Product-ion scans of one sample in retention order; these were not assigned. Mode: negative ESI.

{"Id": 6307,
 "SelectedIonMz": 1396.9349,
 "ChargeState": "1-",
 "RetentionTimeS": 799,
 "data": [[152.9949,504],[227.2013,321],[253.2171,229],[258.8120,100],[279.2330,999],[280.2367,242],[297.2835,110],[302.1904,217],[415.2229,131],[437.9491,144],[1327.2646,130]]}

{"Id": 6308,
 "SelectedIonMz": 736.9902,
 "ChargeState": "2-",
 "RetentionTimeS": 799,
 "data": [[152.9948,135],[279.2331,999],[280.2360,148],[305.2486,308],[415.2263,80]]}

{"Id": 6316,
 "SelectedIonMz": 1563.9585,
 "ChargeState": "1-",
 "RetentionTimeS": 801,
 "data": [[108.2295,53],[152.9949,263],[155.4172,63],[165.9676,62],[203.6665,51],[212.5823,58],[226.9349,59],[254.9442,67],[279.2334,999],[305.2484,202],[305.5529,57],[404.7060,53],[415.2257,108],[853.4377,115],[879.4633,102],[1118.5894,70],[1438.1326,73],[1495.9708,572]]}

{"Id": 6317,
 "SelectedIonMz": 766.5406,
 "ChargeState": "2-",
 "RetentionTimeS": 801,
 "data": [[61.0107,535],[66.6837,279],[88.1587,241],[119.3898,257],[121.6028,251],[121.7096,253],[229.9246,289],[272.9380,290],[302.2372,791],[303.2334,999],[541.0652,270],[709.4958,391]]}

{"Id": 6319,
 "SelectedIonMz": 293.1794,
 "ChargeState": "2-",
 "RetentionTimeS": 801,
 "data": [[96.9591,527],[193.1589,53],[293.1797,999]]}

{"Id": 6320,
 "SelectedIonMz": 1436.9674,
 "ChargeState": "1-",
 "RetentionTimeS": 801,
 "data": [[152.9953,537],[157.9598,46],[267.2331,303],[279.2336,999],[280.2369,263],[415.2260,206],[416.2263,63],[434.0160,57],[514.0991,58],[709.4816,83]]}

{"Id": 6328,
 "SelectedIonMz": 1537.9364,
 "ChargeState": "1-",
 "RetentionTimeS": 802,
 "data": [[152.9952,225],[254.9441,47],[279.2333,999],[415.2258,109],[853.4474,120],[1469.9515,126]]}

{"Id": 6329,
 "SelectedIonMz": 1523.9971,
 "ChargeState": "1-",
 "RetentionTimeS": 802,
 "data": [[152.9953,481],[279.2332,999],[280.2386,63],[305.2470,40],[307.2648,251],[327.2337,61],[415.2242,214],[433.2364,86],[709.6324,44]]}

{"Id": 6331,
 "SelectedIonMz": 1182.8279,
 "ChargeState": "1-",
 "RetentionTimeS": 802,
 "data": [[153.8262,751],[320.0136,660],[377.4162,713],[491.0644,765],[710.7827,999]]}

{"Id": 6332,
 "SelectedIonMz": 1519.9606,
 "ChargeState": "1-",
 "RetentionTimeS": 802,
 "data": [[152.9951,269],[190.4595,83],[279.2328,999],[281.2491,298],[302.2404,253],[335.3089,85],[415.2277,146],[508.7991,78],[1061.5020,89]]}

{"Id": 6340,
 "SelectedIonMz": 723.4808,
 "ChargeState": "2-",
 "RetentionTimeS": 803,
 "data": [[152.9955,118],[279.2334,999],[280.2364,73],[415.2260,58]]}

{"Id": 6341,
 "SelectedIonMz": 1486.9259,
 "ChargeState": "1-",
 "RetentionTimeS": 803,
 "data": [[152.9951,221],[279.2333,999],[280.2379,236],[415.2255,87],[709.5839,72]]}

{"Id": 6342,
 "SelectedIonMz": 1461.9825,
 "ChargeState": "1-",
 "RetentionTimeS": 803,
 "data": [[152.9951,307],[265.2185,48],[279.2336,999],[293.2488,127],[302.1897,112],[415.2253,187],[433.2385,43],[708.9016,52],[709.4772,48]]}

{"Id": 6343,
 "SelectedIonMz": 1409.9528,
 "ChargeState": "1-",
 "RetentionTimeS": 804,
 "data": [[152.9950,567],[189.0599,75],[193.0566,81],[197.8215,70],[217.0087,314],[241.2169,536],[242.1164,80],[279.2333,999],[302.1941,129],[415.2291,177],[512.8288,77],[695.4612,102],[1330.3347,80]]}

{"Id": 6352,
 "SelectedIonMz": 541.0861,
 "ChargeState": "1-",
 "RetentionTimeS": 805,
 "data": [[61.0128,43],[61.0161,86],[195.0238,108],[213.0142,727],[231.0235,49],[257.0013,57],[302.2382,118],[337.8488,46],[497.0955,999]]}

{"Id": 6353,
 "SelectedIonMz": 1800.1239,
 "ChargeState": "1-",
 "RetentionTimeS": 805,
 "data": [[135.8878,619],[170.2854,564],[215.1271,602],[243.9595,673],[254.8037,587],[267.7816,667],[302.1855,999],[709.6930,993],[960.2561,654],[990.6416,778]]}

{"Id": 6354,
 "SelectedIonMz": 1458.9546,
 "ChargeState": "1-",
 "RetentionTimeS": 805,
 "data": [[152.9958,435],[267.2344,283],[279.2330,999],[280.2386,253],[415.2277,123],[603.8994,109],[642.4780,105]]}

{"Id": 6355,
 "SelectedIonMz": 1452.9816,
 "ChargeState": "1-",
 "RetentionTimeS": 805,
 "data": [[152.9947,562],[218.9062,196],[218.9285,266],[279.2331,999],[280.2369,914],[281.2415,380],[288.2448,117],[346.0068,107],[415.2288,140],[416.2272,181],[417.2338,149],[445.4335,135],[698.4783,136],[768.1932,116]]}

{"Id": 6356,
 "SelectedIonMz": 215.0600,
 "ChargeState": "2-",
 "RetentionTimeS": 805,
 "data": [[54.0786,102],[57.5411,123],[60.6555,121],[77.2908,106],[77.8324,121],[93.2498,118],[96.9595,141],[99.2649,117],[125.8721,128],[128.9955,314],[130.3132,137],[153.1283,189],[166.9925,486],[167.0092,132],[182.8587,426],[194.9869,999],[195.0062,286],[218.8996,282],[218.9223,177]]}

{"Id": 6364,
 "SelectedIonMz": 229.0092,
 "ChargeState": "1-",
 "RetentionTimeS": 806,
 "data": [[229.0091,999]]}

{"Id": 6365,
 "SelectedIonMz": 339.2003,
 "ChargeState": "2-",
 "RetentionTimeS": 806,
 "data": [[61.0155,32],[78.0523,14],[81.5507,15],[88.3540,13],[89.7947,15],[159.3939,14],[170.0040,13],[183.0118,105],[184.0198,17],[186.5800,14],[278.9843,27],[290.9872,32],[298.9905,16],[318.9818,45],[339.2000,999]]}

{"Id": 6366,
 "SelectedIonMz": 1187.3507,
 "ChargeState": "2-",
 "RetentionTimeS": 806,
 "data": [[279.2329,999],[279.2675,51],[280.2369,111],[415.2258,84],[997.4300,44],[1427.0854,41]]}

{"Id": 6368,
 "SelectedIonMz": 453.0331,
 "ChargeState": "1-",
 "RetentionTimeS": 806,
 "data": [[59.0811,67],[128.8518,73],[143.0105,254],[143.1629,64],[213.0135,437],[448.8865,80],[453.0334,999]]}

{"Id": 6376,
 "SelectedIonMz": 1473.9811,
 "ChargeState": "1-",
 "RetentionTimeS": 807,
 "data": [[152.9952,371],[279.2335,999],[281.2491,138],[303.2347,42],[305.2497,94],[415.2263,198],[433.2369,67]]}

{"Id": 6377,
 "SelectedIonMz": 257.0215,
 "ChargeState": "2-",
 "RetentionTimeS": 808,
 "data": [[61.0076,166],[61.0107,148],[70.2703,88],[107.7119,85],[113.0610,102],[181.2642,87],[185.0634,95],[188.9958,161],[197.0023,100],[209.0022,135],[213.0146,999],[216.9893,329],[219.8448,254],[220.8448,199],[221.8421,908],[228.9891,140],[230.6288,88],[231.0255,123],[236.9972,223]]}

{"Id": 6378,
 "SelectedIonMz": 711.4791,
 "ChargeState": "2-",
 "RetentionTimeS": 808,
 "data": [[152.9953,170],[253.2175,462],[279.2332,999],[279.2678,74],[280.2366,145],[281.2491,400],[282.2529,44],[302.1895,62],[389.2111,50],[415.2269,77]]}

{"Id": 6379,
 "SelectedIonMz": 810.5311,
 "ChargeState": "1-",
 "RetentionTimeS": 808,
 "data": [[57.0706,404],[61.0091,609],[104.9329,468],[283.2648,999],[314.2767,397],[626.7760,389],[678.2548,358]]}

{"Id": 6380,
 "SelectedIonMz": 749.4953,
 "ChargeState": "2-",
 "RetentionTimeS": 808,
 "data": [[132.4273,84],[152.9948,156],[189.9856,101],[206.5649,88],[207.1821,103],[279.2328,999],[280.2367,109],[281.2484,176],[303.2328,113],[307.2647,260],[313.1044,99],[415.2253,115],[1331.2135,98]]}

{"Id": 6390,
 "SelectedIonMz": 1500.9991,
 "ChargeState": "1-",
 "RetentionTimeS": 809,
 "data": [[152.9950,507],[279.2330,999],[280.2365,213],[281.2468,80],[303.2332,76],[305.2483,55],[307.2648,161],[415.2258,196],[416.2304,58],[433.2377,72]]}

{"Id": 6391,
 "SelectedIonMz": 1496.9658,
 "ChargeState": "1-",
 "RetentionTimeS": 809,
 "data": [[152.9950,405],[254.9457,78],[279.2330,999],[280.2353,230],[281.2490,169],[302.2405,78],[303.2331,48],[305.2487,69],[415.2285,138],[416.2283,47],[709.3333,54],[878.4410,41],[1496.9534,123]]}

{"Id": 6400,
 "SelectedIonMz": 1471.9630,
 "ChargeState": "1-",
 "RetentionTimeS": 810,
 "data": [[152.9951,233],[254.9450,45],[279.2334,999],[281.2492,204],[415.2256,104],[853.4387,65],[855.4510,69],[1471.9645,110]]}

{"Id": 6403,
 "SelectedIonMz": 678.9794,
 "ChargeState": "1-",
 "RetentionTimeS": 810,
 "data": [[61.0086,75],[88.8796,42],[166.9917,999],[192.9534,41],[256.1057,42],[314.9865,173],[678.9788,142]]}

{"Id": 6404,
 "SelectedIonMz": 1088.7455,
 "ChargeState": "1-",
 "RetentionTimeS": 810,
 "data": [[90.0794,319],[101.0707,347],[143.1175,751],[155.0811,450],[169.0984,294],[186.1232,485],[196.0497,308],[197.1288,999],[256.2028,414],[286.3345,336],[302.1877,682],[334.2886,333],[508.3523,364],[716.1023,387],[773.2405,400],[834.5036,355],[1088.7378,639]]}

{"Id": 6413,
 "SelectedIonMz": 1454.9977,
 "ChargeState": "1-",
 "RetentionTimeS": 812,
 "data": [[145.1089,58],[152.9951,659],[153.8425,48],[153.9983,108],[154.9992,70],[217.2700,100],[279.2331,999],[280.2365,876],[281.2406,564],[282.2499,301],[283.2538,128],[295.8878,51],[302.1940,52],[415.2263,106],[416.2267,155],[417.2320,103],[418.2388,78],[434.2400,49],[886.8311,57],[1100.1376,57],[1339.0780,55]]}

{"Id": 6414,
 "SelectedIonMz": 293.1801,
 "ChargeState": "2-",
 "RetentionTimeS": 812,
 "data": [[96.9590,476],[193.1596,73],[249.1861,22],[252.9897,24],[293.1793,999]]}

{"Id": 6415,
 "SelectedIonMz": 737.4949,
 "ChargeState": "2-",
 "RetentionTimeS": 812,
 "data": [[152.9951,140],[279.2330,999],[280.2358,62],[307.2643,303],[415.2260,77],[711.4325,41]]}

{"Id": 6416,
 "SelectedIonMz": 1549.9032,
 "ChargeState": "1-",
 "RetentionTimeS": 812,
 "data": [[190.5807,291],[227.5055,261],[279.2339,999],[292.0440,295],[304.8910,885],[340.4688,275],[360.9176,391],[403.5285,242],[623.1510,722],[632.5629,287],[679.2430,293],[711.5380,337],[711.6676,332],[725.6683,279]]}

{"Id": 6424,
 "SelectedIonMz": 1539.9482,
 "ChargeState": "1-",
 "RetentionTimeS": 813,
 "data": [[152.9955,196],[254.9451,41],[279.2332,999],[281.2493,280],[415.2267,147],[591.2117,46],[853.4356,125],[855.4612,125],[1395.2544,42],[1471.9595,536]]}

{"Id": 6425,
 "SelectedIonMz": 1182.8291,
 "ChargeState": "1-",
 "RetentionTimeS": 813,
 "data": [[143.1184,647],[490.1838,469],[711.4835,999],[1006.8500,513]]}

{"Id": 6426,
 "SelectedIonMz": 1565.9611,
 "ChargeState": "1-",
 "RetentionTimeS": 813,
 "data": [[111.3527,78],[111.3614,71],[118.0757,75],[120.3397,77],[152.9952,207],[164.9409,80],[223.1124,70],[279.2332,999],[307.2645,219],[320.2390,85],[326.7396,69],[470.2443,89],[696.8947,80],[710.8053,103],[791.7481,84],[1497.9695,204]]}

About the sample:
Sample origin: Mus musculus
MS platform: Thermo Q Exactive HF-X Orbitrap
Material: liver
Extract: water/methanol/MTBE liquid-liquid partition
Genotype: wild type
Method: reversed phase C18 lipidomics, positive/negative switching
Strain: C57BL/6J
Sample: experimental factor(s): p53 +/+
Dataset: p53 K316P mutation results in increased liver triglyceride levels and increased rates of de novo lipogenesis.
